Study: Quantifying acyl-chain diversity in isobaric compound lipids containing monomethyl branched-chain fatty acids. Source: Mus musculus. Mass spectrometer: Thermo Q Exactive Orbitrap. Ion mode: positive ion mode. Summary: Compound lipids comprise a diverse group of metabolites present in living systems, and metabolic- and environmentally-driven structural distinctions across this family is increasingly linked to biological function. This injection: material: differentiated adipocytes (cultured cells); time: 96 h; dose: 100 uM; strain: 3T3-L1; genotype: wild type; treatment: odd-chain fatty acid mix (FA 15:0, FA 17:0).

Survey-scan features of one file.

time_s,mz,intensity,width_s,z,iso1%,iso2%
1647,893.7616,3.5e5,6,-,-,-
1648,1103.9977,4.4e5,23,-,-,-
1649,874.8220,1.8e6,16,1,72,-
1649,924.8399,1.1e6,7,1,77,-
1650,1716.5595,4.1e5,6,1,95,63
1651,930.8468,1.2e6,9,1,75,-
1651,901.8403,8.8e5,10,-,-,-
1652,550.5269,6.8e5,10,-,-,-
1653,936.8946,3.2e6,8,1,66,17
1653,922.8759,2.5e6,10,1,68,22
1653,950.9095,2.4e6,9,1,65,19
1653,908.8595,2.2e6,9,1,61,16
1653,906.8845,2.2e6,10,1,59,-
1653,577.5542,1.9e6,10,1,44,-
1653,865.8405,1.8e6,10,-,-,-
1653,579.5347,1.7e6,7,1,41,10
1653,878.8528,1.4e6,9,1,65,-
1653,593.5500,1.4e6,13,1,41,-
1653,920.9002,1.3e6,10,1,63,-
1653,591.5705,1.3e6,13,1,53,-
1653,896.8496,9.5e5,14,1,20,-
1653,1690.5453,6.5e5,6,1,118,68
1653,1102.9948,4.9e5,24,-,-,-
1653,985.8976,3.5e5,27,-,-,-
1654,591.5343,1.8e6,17,-,-,-
1654,887.7458,1.3e6,7,1,52,19
1654,857.7354,7.1e5,10,1,59,29
1654,1720.5551,4.3e5,6,1,101,62
1654,391.3106,3.6e5,214,-,-,-
1655,535.5082,1.9e6,10,1,40,-
1656,563.5038,7.3e5,11,-,-,-
1657,549.4883,6.0e5,13,-,-,-
1657,853.7617,4.7e5,9,1,67,-
1658,565.5526,3.5e6,17,1,44,9
1658,884.8205,1.2e6,9,1,73,-
1658,963.8347,8.2e5,10,1,62,18
1658,1076.9786,5.0e5,22,1,76,35
1658,613.5707,3.5e5,11,1,58,-
1659,523.5081,2.8e6,8,1,38,7
1659,839.8213,1.9e6,15,1,29,-
1659,881.8722,1.7e6,9,-,-,-
1659,852.8367,1.6e6,9,1,66,-
1659,369.3510,1.1e6,7,1,31,-
1659,553.5455,4.5e5,9,-,-,-
1659,986.9071,3.8e5,16,1,57,-
1660,1608.5028,5.8e5,7,1,124,69
1661,886.8248,5.1e5,10,-,-,-
1661,880.8687,2.8e6,9,-,-,-
1661,894.8842,1.8e6,9,1,66,19
1661,866.8531,1.6e6,6,1,62,21
1661,509.4923,1.4e6,8,1,33,7
1661,914.8532,1.3e6,10,1,56,-
1661,795.7704,1.0e6,8,1,22,-
1661,831.7197,9.5e5,8,1,50,21
1661,537.4897,9.1e5,10,1,37,-
1661,961.8941,8.4e5,13,-,-,-
1661,984.8936,5.6e5,29,-,-,-
1661,882.8758,5.5e5,9,1,23,-
1661,975.9140,4.2e5,10,-,-,-
1662,565.5198,2.2e6,9,1,41,9
1662,937.8191,2.1e6,10,1,63,22
1662,1002.9422,9.0e5,10,1,67,30
1662,953.7934,4.8e5,9,1,62,22
1662,240.2682,3.5e5,15,-,-,-
1663,822.7907,2.6e6,7,1,57,-
1663,988.9261,7.1e5,10,1,58,-
1663,827.7459,4.9e5,6,1,69,-
1664,1016.9572,6.5e5,10,1,77,26
1666,926.8534,8.0e5,8,1,74,-
1667,888.8380,1.6e6,17,1,59,-
1667,893.7929,3.5e5,10,-,-,-
1668,836.7687,3.9e6,3,1,56,-
1668,834.7546,3.1e6,3,1,50,-
1668,808.7386,2.8e6,3,1,53,-
1668,864.7993,2.4e6,3,1,58,-
1668,862.7850,2.3e6,3,1,61,-
1668,876.8002,2.3e6,3,1,54,-
1668,794.7225,1.9e6,3,1,46,-
1668,846.7547,1.7e6,3,1,61,-
1668,878.8128,1.7e6,3,1,63,-
1668,810.7534,1.4e6,3,1,48,15
1668,806.7233,1.4e6,3,1,57,-
1668,796.7379,1.2e6,3,1,47,9
1668,874.7854,1.2e6,3,1,70,-
1668,818.7230,9.6e5,3,1,67,-
1668,792.7074,9.4e5,3,1,51,-
1668,860.7693,9.1e5,3,1,65,-
1668,890.8127,9.0e5,3,1,64,-
1668,732.5528,7.5e5,3,1,40,-
1668,832.7385,7.0e5,3,1,45,-
1668,760.5849,6.3e5,3,1,48,-
1668,780.7069,6.1e5,3,1,53,-
1668,746.5678,4.3e5,4,-,-,-
1668,782.7221,4.3e5,3,1,44,-
1668,766.6909,3.6e5,3,-,-,-
1668,902.8156,3.6e5,5,-,-,-
1670,976.9262,1.9e6,10,1,74,24
1670,935.8778,1.6e6,17,-,-,-
1670,990.9419,1.6e6,10,1,76,23
1670,962.9098,1.4e6,11,1,69,-
